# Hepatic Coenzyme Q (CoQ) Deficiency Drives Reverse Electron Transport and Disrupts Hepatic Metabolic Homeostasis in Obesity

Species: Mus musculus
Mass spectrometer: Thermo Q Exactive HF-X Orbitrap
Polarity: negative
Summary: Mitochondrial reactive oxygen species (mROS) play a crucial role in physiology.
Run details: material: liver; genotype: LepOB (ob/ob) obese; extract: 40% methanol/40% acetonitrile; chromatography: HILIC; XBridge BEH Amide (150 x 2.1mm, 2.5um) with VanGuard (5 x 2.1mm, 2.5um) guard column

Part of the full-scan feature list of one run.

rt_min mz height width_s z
3.51 276.135 1.8e4 5 -
3.51 281.051 1.7e4 11 -
3.51 291.040 1.7e4 5 -
3.51 464.992 1.6e4 9 -
3.51 412.966 1.5e4 8 -
3.51 216.971 1.4e4 9 -
3.51 238.985 1.3e4 9 -
3.51 134.809 1.3e4 20 -
3.53 248.925 1.3e5 7 -
3.53 185.043 1.3e5 9 -
3.53 89.055 9.2e4 8 -
3.53 250.923 8.5e4 5 -
3.53 301.898 5.7e4 12 -
3.53 261.029 3.7e4 8 -
3.53 259.013 3.2e4 8 -
3.53 291.869 1.8e4 12 -
3.53 252.920 1.6e4 5 -
3.53 289.871 1.5e4 5 -
3.55 89.009 1.2e5 7 -
3.55 200.939 3.8e4 12 -
3.55 202.937 1.9e4 9 -
3.58 308.988 1.5e4 5 -
3.58 374.960 1.4e4 7 -
3.58 234.981 1.3e4 8 -
3.60 140.957 1.4e4 14 -
3.65 180.942 3.7e4 21 -
3.65 486.974 2.1e4 40 -
3.65 163.061 1.5e4 8 -
3.67 130.051 6.0e4 10 -
3.67 88.041 2.8e4 8 -
3.67 223.083 1.6e4 7 -
3.67 414.097 1.5e4 8 -
3.67 182.940 1.5e4 42 -
3.69 242.078 3.9e4 7 -
3.71 173.009 3.1e4 25 -
3.71 285.086 2.8e4 7 -
3.73 116.918 3.2e4 40 -
3.73 183.016 2.9e4 10 -
3.78 232.979 4.1e4 49 -
3.78 174.955 4.0e4 14 -
3.78 404.971 3.2e4 43 -
3.78 302.055 2.3e4 7 -
3.78 332.982 1.8e4 39 -
3.78 283.029 1.3e4 29 -
3.81 114.921 1.1e5 39 -
3.81 114.920 6.8e4 40 -
3.81 201.855 1.9e4 52 -
3.81 300.107 1.8e4 6 -
3.81 414.985 1.4e4 33 -
3.81 139.916 1.4e4 16 -
3.81 268.851 1.4e4 78 -
3.83 147.045 3.1e4 9 -
3.83 322.061 2.0e4 9 -
3.83 328.078 1.6e4 7 -
3.83 202.988 1.3e4 43 -
3.85 181.917 4.7e4 40 -
3.85 204.064 2.7e4 9 -
3.85 141.078 2.0e4 43 -
3.85 222.030 1.6e4 7 -
3.85 253.773 1.2e4 36 -
3.85 248.054 1.2e4 9 -
3.88 256.996 9.8e4 43 -
3.88 160.908 6.5e4 39 -
3.88 140.986 4.7e4 16 -
3.88 159.887 4.0e4 38 -
3.88 421.002 3.9e4 39 -
3.88 273.886 3.7e4 42 -
3.88 345.016 3.7e4 39 -
3.88 134.837 2.7e4 39 -
3.88 132.840 2.6e4 42 -
3.88 251.839 2.2e4 64 -
3.88 332.660 1.8e4 11 -
3.88 216.945 1.7e4 42 -
3.88 142.012 1.4e4 33 -
3.88 192.879 1.4e4 34 -
3.88 248.848 1.3e4 40 -
3.88 254.811 1.3e4 36 -
3.90 322.968 4.4e4 43 -
3.90 216.924 2.5e4 22 -
3.90 444.963 1.8e4 43 -
3.90 416.976 1.4e4 36 -
3.90 330.663 1.2e4 18 -
3.92 249.841 1.4e5 71 -
3.92 338.999 6.2e4 42 -
3.92 263.013 4.9e4 42 -
3.92 155.010 2.6e4 9 -
3.92 410.988 2.1e4 42 -
3.92 84.009 1.5e4 43 -
3.94 116.973 5.6e4 41 -
3.94 111.020 3.1e4 11 -
3.94 153.031 1.4e4 8 -
3.94 382.013 1.3e4 26 -
3.94 256.809 1.3e4 36 -
3.96 195.045 3.8e4 7 -
3.96 414.097 1.8e4 8 -
3.96 258.987 1.3e4 41 -
3.99 137.918 4.5e4 39 -
3.99 149.046 3.8e4 11 -
3.99 182.922 3.3e4 18 -
3.99 282.085 2.6e4 8 -
3.99 134.779 1.8e4 21 -
3.99 132.784 1.8e4 7 -
3.99 261.029 1.4e4 7 -
3.99 270.893 1.3e4 39 -
3.99 134.951 1.3e4 23 -
4.01 180.943 3.3e4 27 -
4.01 294.094 3.2e4 10 -
4.01 98.907 2.4e4 36 -
4.01 370.080 2.4e4 8 -
4.01 203.854 1.9e4 53 -
4.01 139.916 1.8e4 21 -
4.03 170.080 5.7e4 10 -
4.03 288.077 5.0e4 8 -
4.03 283.164 4.3e4 7 -
4.03 252.083 2.7e4 8 -
4.03 188.046 2.5e4 10 -
4.03 214.070 2.0e4 10 -
4.03 328.069 1.4e4 10 -
4.03 334.086 1.3e4 8 -
4.03 452.083 1.2e4 7 -
4.03 318.055 1.2e4 9 -
4.06 158.910 1.5e5 6 -
4.06 160.062 5.9e4 6 -
4.06 152.996 2.8e4 7 -
4.06 164.058 2.4e4 9 -
4.08 140.987 3.2e4 10 -
4.08 134.838 2.0e4 13 -
4.08 132.841 1.9e4 10 -
4.10 137.036 7.5e4 7 -
4.10 93.046 2.5e4 6 -
4.10 234.934 2.1e4 6 -
4.13 116.035 8.3e4 6 -
4.13 130.051 1.7e4 6 -
4.15 75.009 1.4e5 6 -
4.15 158.910 1.2e5 6 -
4.15 140.986 3.3e4 7 -
4.15 157.012 3.1e4 6 -
4.15 118.970 2.1e4 41 -
4.18 159.030 2.4e4 7 -
4.18 368.977 2.2e4 45 -
4.18 144.030 1.8e4 10 -
4.18 126.020 1.3e4 10 -
4.20 236.953 3.4e4 14 -
4.20 146.966 1.7e4 60 -
4.20 102.020 1.5e4 9 -
4.23 176.984 8.2e4 50 -
4.25 139.026 1.2e5 6 -
4.25 246.981 1.2e5 45 1
4.25 279.931 8.7e4 6 -
4.25 281.928 5.5e4 6 -
4.25 362.960 2.8e4 43 -
4.25 138.971 1.9e4 6 -
4.25 428.932 1.9e4 14 -
4.27 270.943 1.2e5 9 -
4.27 286.974 6.9e4 19 -
4.27 280.957 5.1e4 13 -
4.27 185.013 4.9e4 7 -
4.27 142.996 4.5e4 20 -
4.27 352.946 4.4e4 14 -
4.27 346.929 3.7e4 14 -
4.27 144.976 3.7e4 14 -
4.27 376.907 3.7e4 7 -
4.27 304.918 3.6e4 9 -
4.27 198.954 3.0e4 7 -
4.27 386.921 2.6e4 11 -
4.27 163.025 2.5e4 9 -
4.27 370.890 2.4e4 9 -
4.27 147.066 1.9e4 6 -
4.27 458.910 1.8e4 6 -
4.27 416.899 1.7e4 7 -
4.27 452.893 1.6e4 7 -
4.27 410.883 1.6e4 7 -
4.27 434.949 1.5e4 28 -
4.27 144.067 1.4e4 8 -
4.27 336.776 1.4e4 64 -
4.27 468.924 1.4e4 11 -
4.27 474.941 1.3e4 6 -
4.27 214.985 1.3e4 11 -
4.27 262.908 1.3e4 7 -
4.27 220.945 1.2e4 10 -
4.30 188.940 1.4e5 8 -
4.30 132.982 1.2e5 8 -
4.30 162.960 1.1e5 8 -
4.30 228.932 9.9e4 7 -
4.30 217.083 7.8e4 6 -
4.30 100.986 7.7e4 8 -
4.30 310.935 6.7e4 9 -
4.30 114.902 6.3e4 15 -
4.30 90.971 5.6e4 8 -
4.30 294.904 5.3e4 7 -
4.30 150.017 4.8e4 6 -
4.30 240.964 4.4e4 16 -
4.30 334.896 2.7e4 7 -
4.30 392.938 2.6e4 7 -
4.30 116.900 2.6e4 15 -
4.30 264.926 2.5e4 9 -
4.30 210.039 2.3e4 6 -
4.30 207.830 2.2e4 16 -
4.30 211.040 2.2e4 6 -
4.30 116.899 1.8e4 20 -
4.30 400.868 1.6e4 6 -
4.30 222.915 1.2e4 7 -
4.32 165.034 9.8e4 6 -
4.32 203.835 6.0e4 16 -
4.32 205.833 5.6e4 16 -
4.32 232.925 4.3e4 49 -
4.32 174.955 3.3e4 10 -
4.32 206.031 2.6e4 9 -
4.32 182.989 2.3e4 13 -
4.32 164.978 1.7e4 6 -
4.32 155.947 1.5e4 48 -
4.34 196.995 9.0e4 48 -
4.34 129.019 8.3e4 31 -
4.34 269.964 6.8e4 7 -
4.34 95.980 5.7e4 46 -
4.34 143.916 5.4e4 24 -
4.34 311.975 5.4e4 6 -
4.34 149.046 5.3e4 8 -
4.34 195.906 3.8e4 22 -
4.34 99.926 2.7e4 28 -
4.34 116.035 2.1e4 8 -
4.34 134.973 2.1e4 19 -
4.34 177.041 1.9e4 11 -
4.34 393.978 1.9e4 4 -
4.34 215.129 1.9e4 6 -
4.34 126.905 1.7e4 14 -
4.34 163.061 1.7e4 7 -
4.34 212.835 1.7e4 58 -
4.34 301.072 1.4e4 7 -
4.37 139.051 1.3e5 7 -
4.37 126.012 1.1e5 4 -
4.37 123.982 8.3e4 6 -
4.37 376.968 7.3e4 6 -
4.37 204.088 7.2e4 7 -
4.37 340.020 7.0e4 4 -
4.37 124.032 6.8e4 7 -
4.37 246.003 6.6e4 6 -
4.37 375.950 4.6e4 7 -
4.37 207.990 3.6e4 6 -
4.37 345.097 3.2e4 18 -
4.37 155.046 2.9e4 6 -
4.37 194.068 1.3e4 6 -
4.39 310.997 1.1e5 8 -
4.39 252.066 6.4e4 8 -
4.39 711.995 2.9e4 8 -
4.39 236.916 1.2e4 6 -
4.41 81.953 4.1e4 5 -
4.41 180.943 2.1e4 13 -
4.41 545.011 1.7e4 8 -
4.43 105.955 8.3e4 71 -
4.43 624.066 6.7e4 7 -
4.43 123.667 4.3e4 16 -
4.43 124.350 4.1e4 9 -
4.43 347.113 3.6e4 14 -
4.43 896.080 3.1e4 7 -
4.43 123.986 3.0e4 10 -
4.43 265.075 3.0e4 38 -
4.43 134.894 2.8e4 17 -
4.43 815.029 2.5e4 8 -
4.43 918.061 2.2e4 7 -
4.43 272.003 2.1e4 9 -
4.43 626.062 1.4e4 7 -
4.46 543.015 1.1e5 11 -
4.46 124.057 1.0e5 5 -
4.46 646.048 7.3e4 10 1
4.46 283.068 6.3e4 11 -
4.46 408.083 6.2e4 10 -
4.46 312.087 5.8e4 10 -
4.46 771.065 5.7e4 7 1
4.46 127.006 5.4e4 16 -
4.46 668.030 5.3e4 9 -
4.46 411.984 5.3e4 11 -
4.46 124.020 4.9e4 11 -
4.46 793.047 4.8e4 8 -
4.46 396.019 4.6e4 9 -
4.46 123.946 4.3e4 9 -
4.46 277.084 4.3e4 10 -
4.46 165.019 3.9e4 28 -
4.46 749.084 3.9e4 7 -
4.46 273.886 3.3e4 23 -
4.46 223.933 3.0e4 10 -
4.46 250.022 2.9e4 10 -
4.46 874.098 2.9e4 5 -
4.46 128.007 2.1e4 9 -
4.46 374.037 1.9e4 9 -
4.46 940.045 1.8e4 10 -
4.46 379.941 1.7e4 8 -
4.46 226.801 1.6e4 63 -
4.46 80.957 1.4e4 6 -
4.46 670.026 1.4e4 6 -
4.46 245.950 1.3e4 7 -
4.46 116.935 1.2e4 24 -
4.48 212.091 5.8e4 14 -
4.48 146.908 4.4e4 49 -
4.48 238.877 4.0e4 47 -
4.48 114.936 2.7e4 37 -
4.48 491.116 2.1e4 6 -
4.48 80.965 1.9e4 11 -
4.48 132.896 1.6e4 30 -
4.48 207.927 1.4e4 14 -
4.48 180.814 1.3e4 12 -
4.48 123.425 1.3e4 10 -
4.50 616.130 3.6e4 6 -
4.50 763.129 2.3e4 6 -
4.52 124.083 1.3e5 9 -
4.52 123.957 9.1e4 10 -
4.52 316.034 5.7e4 29 -
4.52 135.093 4.9e4 32 -
4.52 179.038 4.7e4 111 -
4.52 125.013 3.7e4 31 -
4.52 513.098 3.3e4 7 -
4.52 638.112 2.8e4 9 -
4.52 741.146 1.4e4 9 -
4.52 134.780 1.2e4 9 -
4.52 139.915 1.2e4 16 -
4.54 123.932 1.4e5 9 -
4.54 149.945 1.3e5 126 -
4.54 196.073 5.8e4 11 -
4.54 165.041 3.2e4 23 -
4.54 128.072 3.1e4 9 -
4.54 219.176 2.7e4 33 -
4.54 102.056 2.3e4 10 -
4.54 785.111 2.0e4 7 -
4.54 241.086 1.9e4 10 -
4.54 566.993 1.2e4 48 -
4.56 535.079 2.0e4 8 -
4.56 223.904 1.9e4 17 -
4.56 212.075 1.2e4 24 -
4.58 123.983 1.0e5 8 -
4.58 96.977 2.7e4 21 -
4.58 123.986 2.1e4 25 -
4.58 272.003 1.9e4 7 -
4.58 214.833 1.6e4 39 -
4.58 122.033 1.5e4 34 -
4.58 222.098 1.2e4 17 -
4.60 82.030 1.1e5 87 -
4.60 287.052 5.2e4 15 -
4.60 236.879 4.6e4 42 -
4.60 111.020 2.5e4 13 -
4.60 246.981 2.0e4 12 -
4.60 81.046 2.0e4 25 -
4.60 142.999 1.9e4 13 -
4.60 96.009 1.6e4 78 -
4.60 205.160 1.5e4 33 -
4.60 252.970 1.3e4 24 -
4.60 393.978 1.2e4 16 -
4.62 311.975 3.0e4 19 -
4.62 269.964 2.5e4 12 -
4.62 458.971 1.8e4 15 -
4.62 236.916 1.5e4 13 -
4.62 99.972 1.5e4 25 -
4.65 539.996 1.4e4 22 -
4.67 141.047 3.2e4 33 -
4.67 127.001 2.5e4 26 -
4.67 120.017 2.5e4 33 -
4.67 181.966 2.3e4 27 -
4.71 208.985 1.4e5 21 -
4.71 288.014 9.5e4 49 -
4.71 173.958 6.5e4 24 -
4.71 208.935 5.1e4 20 -
4.71 457.993 5.0e4 28 -
4.71 232.979 4.4e4 16 -
4.71 376.968 4.3e4 17 -
4.71 182.922 4.3e4 18 -
4.71 140.986 3.9e4 12 -
4.71 272.883 3.7e4 13 -
4.71 195.906 2.8e4 17 -
4.71 156.001 2.4e4 41 -
4.71 328.006 2.3e4 26 -
4.71 180.943 2.3e4 15 -
4.71 148.907 2.0e4 53 -
4.71 523.965 1.8e4 19 -
4.71 221.105 1.6e4 20 -
4.71 263.013 1.5e4 12 -
4.71 254.015 1.3e4 13 -
4.71 149.072 1.3e4 19 -
4.74 393.000 3.3e4 28 -
4.74 124.069 2.4e4 26 -
4.74 210.932 1.6e4 20 -
4.74 230.047 1.5e4 11 -
4.74 166.984 1.5e4 45 -
4.74 120.021 1.3e4 48 -
4.74 149.047 1.2e4 10 -
4.80 119.976 6.7e4 15 -
4.80 305.023 4.1e4 24 -
4.80 370.017 4.0e4 24 -
4.80 256.996 2.7e4 21 -
4.80 273.008 2.7e4 50 -
4.80 604.989 2.6e4 24 -
4.80 475.003 1.7e4 19 -
4.80 155.947 1.7e4 21 -
4.80 403.992 1.7e4 18 -
4.80 598.973 1.6e4 30 -
4.80 164.929 1.5e4 55 -
4.80 468.986 1.3e4 20 -
4.83 123.932 8.1e4 21 -
4.83 196.994 6.1e4 25 -
4.83 232.925 5.1e4 20 -
4.83 182.922 3.4e4 9 -
4.83 198.990 2.7e4 12 -
